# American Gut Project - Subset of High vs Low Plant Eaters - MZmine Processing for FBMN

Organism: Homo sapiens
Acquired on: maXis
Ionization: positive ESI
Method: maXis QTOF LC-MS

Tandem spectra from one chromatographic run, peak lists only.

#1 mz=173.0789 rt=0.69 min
{98.062, 131}
{102.972, 104}
{118.944, 87}
{119.088, 82}
{122.019, 188}
{125.962, 104}
{132.003, 84}
{140.035, 99}
{143.991, 77}
{173.077, 999}

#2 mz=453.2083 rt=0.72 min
{294.895, 24}
{370.840, 21}
{374.123, 23}
{393.209, 166}
{394.209, 73}
{407.196, 23}
{451.216, 999}
{453.210, 918}

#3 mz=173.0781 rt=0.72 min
{84.959, 370}
{86.098, 136}
{114.053, 160}
{120.979, 140}
{137.063, 185}
{148.977, 238}
{149.937, 185}
{150.013, 173}
{165.972, 201}
{173.081, 999}

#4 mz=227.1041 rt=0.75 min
{128.950, 84}
{148.057, 76}
{164.037, 93}
{179.958, 95}
{181.039, 74}
{205.096, 80}
{207.052, 142}
{208.012, 74}
{225.059, 85}
{227.103, 999}

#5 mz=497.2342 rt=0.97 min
{176.029, 39}
{243.044, 34}
{243.856, 36}
{272.132, 38}
{274.842, 43}
{341.236, 35}
{437.240, 50}
{483.542, 33}
{495.243, 888}
{497.240, 999}

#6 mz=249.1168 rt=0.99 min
{87.079, 71}
{131.083, 82}
{140.951, 87}
{163.030, 65}
{183.079, 109}
{202.963, 82}
{213.139, 82}
{226.958, 69}
{227.102, 187}
{249.117, 999}

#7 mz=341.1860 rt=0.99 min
{132.078, 108}
{160.080, 203}
{191.179, 106}
{196.078, 133}
{245.160, 114}
{287.874, 108}
{293.060, 111}
{330.711, 106}
{339.140, 111}
{341.185, 999}

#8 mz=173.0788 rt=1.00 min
{84.959, 197}
{125.959, 74}
{125.991, 92}
{131.074, 78}
{144.988, 118}
{154.057, 85}
{155.108, 154}
{167.950, 96}
{167.974, 85}
{173.079, 999}

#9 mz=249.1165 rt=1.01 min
{148.058, 101}
{149.956, 81}
{150.940, 117}
{161.060, 103}
{187.887, 89}
{189.040, 132}
{195.018, 103}
{207.053, 91}
{208.062, 72}
{249.117, 999}

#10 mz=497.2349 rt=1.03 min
{190.972, 28}
{338.111, 41}
{412.010, 30}
{437.234, 209}
{438.237, 35}
{453.192, 33}
{479.244, 32}
{495.185, 72}
{495.240, 999}
{497.236, 989}

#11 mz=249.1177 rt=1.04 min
{131.953, 65}
{132.044, 51}
{135.869, 67}
{145.985, 56}
{148.057, 77}
{183.077, 60}
{185.874, 54}
{190.993, 53}
{221.007, 56}
{249.118, 999}

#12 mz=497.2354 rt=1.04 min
{111.081, 32}
{231.063, 32}
{289.080, 28}
{360.804, 24}
{396.078, 28}
{437.239, 169}
{467.171, 28}
{468.519, 26}
{495.243, 999}
{497.236, 713}

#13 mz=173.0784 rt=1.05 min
{84.958, 457}
{92.948, 102}
{102.971, 174}
{109.104, 105}
{117.056, 86}
{132.002, 97}
{149.939, 109}
{150.015, 112}
{155.104, 100}
{173.078, 999}

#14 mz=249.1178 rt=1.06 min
{89.058, 86}
{151.030, 84}
{161.067, 77}
{163.029, 188}
{167.035, 84}
{183.077, 207}
{207.054, 223}
{213.000, 73}
{226.962, 102}
{249.117, 999}

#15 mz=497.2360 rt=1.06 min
{197.049, 24}
{213.920, 26}
{343.032, 32}
{374.090, 23}
{437.241, 77}
{438.234, 36}
{465.379, 26}
{481.250, 26}
{495.242, 999}
{497.234, 787}

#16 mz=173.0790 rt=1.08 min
{84.956, 111}
{102.971, 142}
{104.008, 59}
{123.983, 62}
{131.932, 203}
{131.959, 64}
{150.013, 106}
{154.969, 59}
{163.002, 56}
{173.078, 999}

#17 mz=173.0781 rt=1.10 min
{84.960, 178}
{109.041, 82}
{137.098, 80}
{142.966, 86}
{148.974, 133}
{149.940, 74}
{150.010, 144}
{155.108, 121}
{168.031, 80}
{173.078, 999}

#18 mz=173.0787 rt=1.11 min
{84.959, 71}
{109.105, 68}
{146.058, 98}
{148.978, 380}
{149.945, 108}
{150.015, 163}
{156.969, 72}
{160.063, 67}
{163.962, 84}
{173.076, 999}

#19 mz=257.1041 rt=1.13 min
{85.102, 265}
{89.058, 200}
{139.150, 314}
{160.045, 693}
{179.006, 208}
{182.056, 481}
{213.076, 269}
{235.090, 379}
{240.158, 412}
{257.105, 999}

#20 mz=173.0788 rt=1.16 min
{84.958, 136}
{102.970, 50}
{109.101, 64}
{126.998, 47}
{148.972, 51}
{149.943, 44}
{150.013, 122}
{154.971, 59}
{167.947, 55}
{173.078, 999}

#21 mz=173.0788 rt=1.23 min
{84.958, 104}
{117.057, 68}
{130.966, 109}
{131.949, 66}
{149.931, 79}
{149.958, 83}
{150.026, 92}
{161.077, 66}
{167.958, 70}
{173.078, 999}

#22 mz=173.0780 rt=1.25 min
{84.959, 190}
{103.953, 112}
{121.968, 112}
{125.963, 154}
{125.987, 250}
{137.963, 106}
{150.017, 109}
{155.976, 132}
{157.084, 106}
{173.078, 999}

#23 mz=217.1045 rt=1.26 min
{83.048, 77}
{99.045, 61}
{111.045, 105}
{114.984, 91}
{152.148, 99}
{154.061, 108}
{155.076, 55}
{173.077, 91}
{195.062, 86}
{217.105, 999}

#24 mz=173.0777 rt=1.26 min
{84.959, 179}
{108.913, 83}
{109.102, 127}
{116.052, 97}
{131.951, 91}
{144.000, 105}
{150.007, 215}
{155.974, 113}
{163.012, 91}
{173.078, 999}

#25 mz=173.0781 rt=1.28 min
{83.063, 59}
{84.959, 100}
{102.967, 65}
{113.054, 64}
{125.985, 65}
{132.005, 64}
{146.997, 126}
{149.939, 131}
{150.017, 126}
{173.080, 999}

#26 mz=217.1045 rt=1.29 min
{87.042, 34}
{99.045, 45}
{111.043, 101}
{122.095, 53}
{133.926, 37}
{156.073, 35}
{176.935, 44}
{194.936, 41}
{206.061, 52}
{217.106, 999}

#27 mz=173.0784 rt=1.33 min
{84.960, 270}
{89.938, 88}
{90.907, 94}
{90.941, 105}
{118.984, 102}
{131.948, 91}
{146.056, 120}
{149.943, 142}
{168.023, 94}
{173.079, 999}

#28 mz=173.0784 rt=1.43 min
{80.993, 93}
{84.961, 145}
{127.002, 128}
{131.953, 85}
{144.985, 95}
{145.074, 93}
{149.964, 116}
{150.011, 187}
{170.070, 83}
{173.077, 999}

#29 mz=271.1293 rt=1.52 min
{140.053, 432}
{145.017, 466}
{161.065, 749}
{205.092, 670}
{205.891, 477}
{207.055, 999}
{247.034, 488}
{252.086, 466}
{252.161, 557}
{265.118, 443}

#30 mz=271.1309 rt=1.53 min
{139.052, 106}
{161.068, 237}
{174.076, 179}
{191.060, 91}
{195.063, 98}
{202.106, 101}
{207.053, 206}
{231.077, 96}
{251.081, 242}
{271.134, 999}

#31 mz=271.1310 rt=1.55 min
{147.089, 84}
{161.065, 139}
{163.029, 170}
{173.066, 95}
{183.081, 107}
{207.052, 99}
{233.069, 101}
{249.119, 92}
{251.082, 294}
{271.133, 999}

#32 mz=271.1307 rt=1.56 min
{88.076, 170}
{100.990, 104}
{144.910, 104}
{145.019, 112}
{161.064, 89}
{207.052, 234}
{215.057, 102}
{251.079, 330}
{256.877, 99}
{271.129, 999}

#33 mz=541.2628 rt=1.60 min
{220.097, 24}
{256.033, 21}
{304.805, 27}
{323.926, 22}
{481.264, 250}
{524.451, 29}
{539.169, 21}
{539.268, 999}
{539.457, 21}
{541.264, 708}

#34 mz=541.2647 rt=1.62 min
{112.120, 26}
{259.101, 24}
{278.898, 24}
{451.491, 24}
{481.265, 181}
{482.267, 49}
{507.489, 31}
{539.202, 52}
{539.270, 963}
{541.263, 999}

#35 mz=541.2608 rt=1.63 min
{237.061, 23}
{481.263, 196}
{482.283, 46}
{539.266, 999}
{541.264, 774}

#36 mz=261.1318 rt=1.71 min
{84.042, 658}
{85.100, 950}
{135.119, 804}
{162.972, 756}
{188.958, 658}
{195.010, 658}
{195.990, 780}
{196.133, 634}
{218.053, 999}
{241.161, 780}

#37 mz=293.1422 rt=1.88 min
{87.042, 692}
{90.065, 961}
{105.933, 653}
{115.007, 999}
{121.070, 961}
{141.073, 903}
{226.058, 634}
{241.105, 884}
{247.137, 788}
{267.039, 749}

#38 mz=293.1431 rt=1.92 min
{83.091, 160}
{98.972, 109}
{100.115, 118}
{167.908, 152}
{167.988, 132}
{188.936, 121}
{189.046, 126}
{225.063, 135}
{238.890, 129}
{293.143, 999}

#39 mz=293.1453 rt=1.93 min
{84.960, 166}
{89.061, 193}
{119.001, 161}
{192.082, 157}
{225.073, 166}
{246.162, 161}
{249.189, 198}
{251.082, 207}
{258.016, 216}
{293.144, 999}

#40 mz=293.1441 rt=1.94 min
{119.055, 101}
{145.038, 105}
{154.939, 83}
{160.930, 78}
{207.051, 152}
{247.025, 89}
{271.138, 130}
{271.191, 105}
{283.168, 80}
{293.142, 999}

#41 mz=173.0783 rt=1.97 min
{84.960, 143}
{85.944, 70}
{112.991, 66}
{122.019, 72}
{136.931, 66}
{149.943, 141}
{149.974, 88}
{165.020, 76}
{167.959, 98}
{173.079, 999}

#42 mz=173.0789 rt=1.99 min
{84.960, 286}
{90.020, 125}
{108.909, 72}
{117.930, 80}
{131.936, 142}
{143.977, 83}
{149.937, 83}
{150.017, 155}
{150.937, 100}
{173.079, 999}

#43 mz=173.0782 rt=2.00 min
{84.960, 208}
{102.970, 94}
{109.096, 88}
{137.059, 100}
{143.998, 100}
{145.072, 31}
{149.940, 151}
{150.018, 216}
{162.002, 74}
{173.078, 999}

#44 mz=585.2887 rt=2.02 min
{206.137, 27}
{285.150, 29}
{344.975, 27}
{370.954, 30}
{375.199, 27}
{525.291, 167}
{526.300, 40}
{572.752, 29}
{583.296, 999}
{585.288, 842}

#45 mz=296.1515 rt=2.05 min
{89.062, 222}
{120.050, 199}
{133.067, 168}
{144.079, 203}
{162.057, 188}
{192.921, 180}
{237.112, 145}
{273.122, 188}
{277.970, 168}
{296.155, 999}

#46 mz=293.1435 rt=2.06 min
{139.052, 49}
{161.064, 75}
{181.037, 100}
{207.053, 121}
{225.068, 42}
{227.098, 47}
{233.072, 52}
{251.079, 210}
{277.095, 85}
{293.144, 999}

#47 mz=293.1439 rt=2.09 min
{163.028, 87}
{181.039, 93}
{207.053, 169}
{225.065, 59}
{233.075, 47}
{237.856, 29}
{251.078, 106}
{271.130, 47}
{277.095, 107}
{293.145, 999}

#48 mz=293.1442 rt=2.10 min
{139.053, 33}
{161.066, 36}
{181.038, 88}
{182.073, 39}
{189.043, 31}
{207.055, 67}
{233.067, 35}
{251.079, 66}
{277.096, 53}
{293.144, 999}

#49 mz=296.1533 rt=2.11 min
{80.056, 137}
{89.054, 130}
{133.085, 271}
{145.014, 271}
{177.077, 153}
{181.118, 179}
{193.069, 130}
{265.015, 145}
{294.142, 999}
{296.153, 747}

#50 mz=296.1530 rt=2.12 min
{89.062, 585}
{133.085, 544}
{155.102, 158}
{161.120, 207}
{177.110, 292}
{178.108, 146}
{231.856, 154}
{289.978, 150}
{294.143, 227}
{296.151, 999}

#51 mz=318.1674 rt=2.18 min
{87.043, 105}
{89.051, 85}
{124.079, 147}
{133.085, 209}
{145.029, 80}
{229.126, 111}
{295.021, 89}
{301.160, 111}
{316.167, 209}
{318.166, 999}

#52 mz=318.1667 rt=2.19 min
{80.054, 39}
{89.058, 92}
{90.066, 77}
{133.087, 91}
{156.079, 37}
{159.092, 58}
{177.114, 80}
{294.145, 41}
{316.157, 55}
{318.165, 999}

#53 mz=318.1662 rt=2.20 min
{89.059, 50}
{102.068, 44}
{111.074, 27}
{133.086, 50}
{134.089, 47}
{149.059, 25}
{168.106, 27}
{229.089, 25}
{316.163, 51}
{318.167, 999}

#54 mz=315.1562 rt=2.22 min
{131.009, 66}
{161.060, 61}
{163.032, 83}
{207.055, 319}
{222.908, 60}
{225.064, 63}
{233.068, 72}
{251.082, 152}
{283.171, 100}
{315.155, 999}

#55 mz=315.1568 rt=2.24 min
{89.060, 81}
{161.064, 59}
{163.028, 64}
{164.107, 56}
{181.037, 89}
{183.077, 56}
{207.053, 107}
{251.080, 210}
{277.095, 63}
{315.157, 999}

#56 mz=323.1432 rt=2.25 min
{147.040, 966}
{159.049, 368}
{179.003, 642}
{182.060, 999}
{204.071, 660}
{205.016, 988}
{222.018, 697}
{225.088, 361}
{249.044, 449}
{257.104, 365}

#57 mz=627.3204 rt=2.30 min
{132.079, 10}
{228.029, 9}
{248.847, 10}
{301.148, 10}
{565.923, 11}
{569.313, 150}
{570.314, 39}
{624.374, 10}
{625.330, 9}
{627.320, 999}

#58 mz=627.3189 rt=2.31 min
{91.065, 15}
{269.117, 16}
{297.049, 15}
{508.197, 16}
{569.317, 143}
{569.554, 17}
{570.322, 41}
{577.236, 16}
{618.145, 16}
{627.319, 999}

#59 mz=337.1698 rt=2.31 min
{87.044, 208}
{133.083, 233}
{166.090, 273}
{207.051, 171}
{233.080, 208}
{251.077, 173}
{252.085, 168}
{277.094, 206}
{293.146, 157}
{337.172, 999}

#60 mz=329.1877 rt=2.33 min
{89.060, 999}
{131.067, 77}
{133.085, 191}
{144.076, 493}
{177.109, 209}
{206.088, 67}
{221.136, 78}
{230.116, 68}
{283.178, 68}
{327.147, 77}

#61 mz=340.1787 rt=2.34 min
{80.053, 25}
{87.043, 27}
{89.059, 58}
{102.068, 14}
{133.087, 58}
{134.093, 16}
{177.113, 22}
{283.178, 17}
{338.173, 32}
{340.179, 999}

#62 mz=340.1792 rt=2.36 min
{89.059, 79}
{90.062, 12}
{102.067, 15}
{124.080, 25}
{133.085, 44}
{144.076, 10}
{337.676, 19}
{338.175, 36}
{338.672, 20}
{340.179, 999}

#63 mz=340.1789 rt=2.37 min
{80.055, 45}
{89.059, 70}
{90.061, 12}
{102.066, 20}
{107.069, 23}
{133.085, 52}
{144.077, 12}
{177.112, 14}
{338.172, 49}
{340.178, 999}

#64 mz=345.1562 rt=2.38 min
{89.060, 620}
{147.038, 696}
{160.049, 923}
{176.984, 383}
{182.061, 999}
{204.070, 876}
{205.017, 701}
{270.109, 436}
{337.092, 431}
{345.159, 563}

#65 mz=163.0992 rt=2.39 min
{80.047, 64}
{80.949, 81}
{118.044, 85}
{121.958, 62}
{134.960, 80}
{139.979, 80}
{145.053, 76}
{159.072, 83}
{160.075, 202}
{163.099, 999}

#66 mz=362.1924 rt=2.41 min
{89.059, 116}
{102.067, 12}
{133.085, 45}
{144.075, 25}
{167.095, 11}
{177.111, 23}
{188.103, 18}
{359.686, 35}
{360.183, 44}
{362.192, 999}

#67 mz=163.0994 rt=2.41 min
{75.046, 133}
{108.076, 124}
{126.963, 146}
{139.986, 141}
{146.059, 119}
{147.046, 248}
{158.059, 84}
{159.070, 279}
{160.074, 110}
{163.098, 999}

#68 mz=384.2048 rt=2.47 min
{89.059, 127}
{133.085, 39}
{144.079, 30}
{166.093, 30}
{177.114, 17}
{188.103, 15}
{283.175, 14}
{381.700, 74}
{382.200, 26}
{384.206, 999}

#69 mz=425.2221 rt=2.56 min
{87.043, 177}
{89.059, 999}
{133.086, 675}
{144.079, 375}
{155.101, 171}
{164.108, 190}
{177.111, 202}
{189.045, 159}
{199.126, 210}
{425.226, 719}

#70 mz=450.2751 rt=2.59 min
{80.055, 238}
{89.059, 767}
{102.067, 296}
{124.079, 191}
{133.085, 999}
{134.090, 154}
{146.094, 186}
{155.103, 171}
{177.112, 241}
{221.135, 168}

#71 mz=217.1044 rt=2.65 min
{86.060, 82}
{88.075, 65}
{92.905, 80}
{129.103, 82}
{144.983, 97}
{198.190, 127}
{199.053, 82}
{199.187, 95}
{200.199, 162}
{217.102, 999}

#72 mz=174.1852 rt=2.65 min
{87.041, 81}
{131.953, 74}
{143.975, 58}
{145.013, 49}
{150.008, 72}
{174.187, 999}

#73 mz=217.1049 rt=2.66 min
{91.052, 52}
{106.085, 22}
{123.079, 47}
{162.096, 40}
{173.045, 47}
{198.020, 31}
{198.188, 31}
{199.196, 45}
{215.088, 52}
{217.104, 999}

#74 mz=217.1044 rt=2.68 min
{132.956, 39}
{156.175, 24}
{169.985, 36}
{180.033, 28}
{194.936, 50}
{198.194, 53}
{207.033, 43}
{213.081, 70}
{217.105, 999}

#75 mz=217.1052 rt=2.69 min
{89.060, 76}
{133.930, 93}
{147.980, 69}
{151.930, 78}
{159.062, 61}
{174.902, 76}
{187.050, 84}
{200.133, 67}
{204.028, 106}
{217.104, 999}

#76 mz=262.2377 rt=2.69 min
{85.064, 67}
{88.073, 99}
{146.096, 65}
{150.991, 75}
{157.000, 67}
{200.201, 417}
{231.117, 67}
{233.042, 73}
{244.083, 75}
{262.240, 999}

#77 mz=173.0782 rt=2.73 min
{120.933, 112}
{126.098, 90}
{127.111, 107}
{131.998, 66}
{149.935, 53}
{150.017, 245}
{158.074, 68}
{173.079, 999}

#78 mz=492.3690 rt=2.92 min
{128.072, 101}
{147.118, 48}
{161.133, 54}
{173.133, 41}
{392.294, 48}
{474.299, 50}
{474.357, 999}
{475.359, 285}
{476.364, 56}
{492.372, 152}

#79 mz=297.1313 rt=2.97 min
{82.055, 256}
{180.078, 400}
{215.123, 319}
{235.135, 275}
{236.135, 262}
{237.154, 275}
{251.080, 481}
{276.706, 281}
{295.151, 968}
{295.191, 999}

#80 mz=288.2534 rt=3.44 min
{87.047, 32}
{88.074, 185}
{93.063, 26}
{99.064, 34}
{205.008, 29}
{221.032, 28}
{233.108, 30}
{242.251, 185}
{270.239, 28}
{288.256, 999}

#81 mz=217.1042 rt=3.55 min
{91.051, 66}
{108.092, 59}
{121.103, 80}
{151.932, 68}
{163.149, 160}
{164.149, 85}
{181.160, 183}
{183.102, 87}
{190.946, 61}
{217.105, 999}

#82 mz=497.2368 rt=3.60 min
{91.053, 76}
{105.068, 137}
{119.085, 131}
{133.104, 81}
{235.178, 84}
{375.220, 85}
{435.236, 242}
{437.218, 188}
{495.257, 999}
{497.233, 955}

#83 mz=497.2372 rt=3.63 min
{93.072, 72}
{119.085, 71}
{175.152, 91}
{317.172, 69}
{375.212, 106}
{435.236, 248}
{437.209, 83}
{495.123, 94}
{495.255, 999}
{497.237, 959}

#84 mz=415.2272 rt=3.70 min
{105.069, 29}
{107.084, 59}
{109.102, 25}
{119.085, 999}
{120.085, 59}
{129.054, 25}
{133.102, 36}
{135.080, 141}
{147.117, 27}
{175.149, 131}

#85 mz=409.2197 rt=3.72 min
{81.070, 105}
{83.050, 100}
{108.122, 89}
{171.123, 109}
{189.163, 178}
{327.222, 100}
{347.178, 96}
{351.173, 114}
{405.164, 100}
{409.221, 999}

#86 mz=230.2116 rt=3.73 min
{116.973, 24}
{184.206, 67}
{202.216, 433}
{203.218, 36}
{204.975, 18}
{211.756, 36}
{212.200, 126}
{230.213, 999}

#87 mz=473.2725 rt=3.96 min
{251.133, 9}
{261.129, 12}
{275.108, 31}
{295.224, 10}
{297.221, 10}
{319.137, 127}
{320.152, 12}
{415.266, 64}
{432.226, 11}
{473.272, 999}

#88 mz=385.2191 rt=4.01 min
{101.022, 28}
{124.107, 25}
{129.057, 35}
{131.087, 29}
{223.167, 25}
{342.111, 25}
{342.214, 28}
{360.234, 39}
{361.224, 26}
{385.219, 999}

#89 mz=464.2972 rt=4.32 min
{85.102, 41}
{87.044, 35}
{89.059, 184}
{95.085, 45}
{133.084, 48}
{149.097, 37}
{177.114, 37}
{183.172, 43}
{227.201, 999}
{228.204, 150}

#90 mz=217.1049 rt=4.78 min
{109.102, 175}
{203.130, 145}
{210.969, 53}
{217.105, 999}

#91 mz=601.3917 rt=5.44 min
{93.068, 15}
{102.066, 16}
{171.141, 17}
{262.164, 15}
{341.277, 16}
{419.320, 16}
{457.281, 15}
{545.400, 18}
{599.411, 19}
{601.393, 999}

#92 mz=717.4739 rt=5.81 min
{143.105, 15}
{227.199, 20}
{228.204, 10}
{283.264, 8}
{601.399, 12}
{657.449, 10}
{713.529, 10}
{714.522, 22}
{715.459, 160}
{717.474, 999}

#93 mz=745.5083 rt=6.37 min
{89.059, 21}
{133.087, 34}
{171.136, 30}
{311.294, 439}
{312.297, 240}
{313.300, 36}
{545.325, 19}
{681.517, 24}
{682.513, 35}
{745.507, 999}

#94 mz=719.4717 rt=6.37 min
{171.137, 146}
{227.201, 113}
{311.303, 20}
{717.475, 999}
{719.473, 723}

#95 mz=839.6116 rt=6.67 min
{171.138, 991}
{172.142, 105}
{199.169, 71}
{227.202, 78}
{255.232, 999}
{256.235, 150}

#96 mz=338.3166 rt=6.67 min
{81.069, 25}
{252.205, 18}
{254.284, 46}
{268.301, 828}
{269.305, 106}
{276.898, 21}
{278.278, 20}
{336.303, 99}
{338.317, 999}

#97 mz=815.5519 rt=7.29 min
{227.201, 76}
{228.204, 23}
{501.307, 13}
{531.350, 14}
{589.359, 93}
{590.360, 40}
{811.595, 48}
{812.603, 46}
{813.571, 30}
{815.550, 999}

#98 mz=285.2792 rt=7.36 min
{93.070, 117}
{95.086, 86}
{97.026, 86}
{105.072, 111}
{107.087, 94}
{135.105, 80}
{149.116, 108}
{177.156, 88}
{225.131, 108}
{285.280, 999}

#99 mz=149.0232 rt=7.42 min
{121.028, 548}
{149.025, 999}

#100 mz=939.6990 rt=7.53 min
{199.169, 408}
{200.175, 43}
{227.201, 985}
{228.204, 131}
{255.232, 999}
{256.236, 133}
{283.263, 390}
{284.267, 64}
{299.261, 23}
{387.311, 24}
